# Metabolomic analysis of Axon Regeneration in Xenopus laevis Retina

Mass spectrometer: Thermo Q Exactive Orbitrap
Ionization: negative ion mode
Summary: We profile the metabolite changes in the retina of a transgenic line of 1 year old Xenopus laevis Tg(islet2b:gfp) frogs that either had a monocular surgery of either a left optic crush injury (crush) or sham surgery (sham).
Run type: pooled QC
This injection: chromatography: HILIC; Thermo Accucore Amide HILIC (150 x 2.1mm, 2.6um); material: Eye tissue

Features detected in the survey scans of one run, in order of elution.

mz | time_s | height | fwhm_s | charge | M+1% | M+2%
204.9438 | 714 | 1.4e4 | 18 | - | - | -
180.8991 | 714 | 8.8e3 | 8 | - | - | -
135.9701 | 714 | 4.5e3 | 5 | - | - | -
140.9119 | 714 | 3.9e3 | 10 | - | - | -
191.8546 | 714 | 3.2e3 | 10 | - | - | -
182.8962 | 714 | 2.9e3 | 29 | - | - | -
162.8419 | 714 | 2.6e3 | 10 | - | - | -
190.8941 | 714 | 2.2e3 | 12 | - | - | -
162.9021 | 714 | 2.1e3 | 21 | - | - | -
185.8652 | 714 | 1.9e3 | 23 | - | - | -
156.0558 | 714 | 1.2e3 | 28 | - | - | -
145.0498 | 714 | 1.1e3 | 24 | - | - | -
188.8608 | 714 | 6.9e2 | 8 | - | - | -
162.7828 | 714 | 5.4e2 | 28 | - | - | -
173.8681 | 714 | 5.1e2 | 8 | - | - | -
184.8860 | 716 | 8.1e3 | 11 | - | - | -
259.8164 | 716 | 6.4e3 | 12 | - | - | -
186.8830 | 716 | 5.3e3 | 31 | - | - | -
194.9149 | 716 | 4.7e3 | 32 | - | - | -
218.9596 | 716 | 4.0e3 | 31 | - | - | -
146.9377 | 716 | 3.7e3 | 32 | - | - | -
136.9089 | 716 | 2.6e3 | 27 | - | - | -
160.8455 | 716 | 2.0e3 | 20 | - | - | -
160.9535 | 716 | 1.9e3 | 32 | - | - | -
128.8771 | 716 | 1.9e3 | 31 | - | - | -
177.8442 | 716 | 1.1e3 | 27 | - | - | -
125.8719 | 716 | 1.1e3 | 16 | - | - | -
153.9913 | 716 | 8.4e2 | 18 | - | - | -
160.7869 | 716 | 7.5e2 | 18 | - | - | -
635.7667 | 716 | 6.7e2 | 11 | - | - | -
256.9196 | 720 | 2.8e3 | 6 | - | - | -
231.0709 | 720 | 1.7e3 | 44 | - | - | -
789.4911 | 720 | 8.2e2 | 13 | - | - | -
167.8348 | 720 | 7.4e2 | 16 | - | - | -
209.9488 | 720 | 7.2e2 | 20 | - | - | -
258.0548 | 720 | 5.2e2 | 29 | - | - | -
90.9997 | 725 | 1.7e3 | 15 | - | - | -
170.8702 | 727 | 2.2e4 | 13 | - | - | -
190.9280 | 727 | 2.1e4 | 5 | - | - | -
136.8622 | 727 | 1.9e4 | 16 | - | - | -
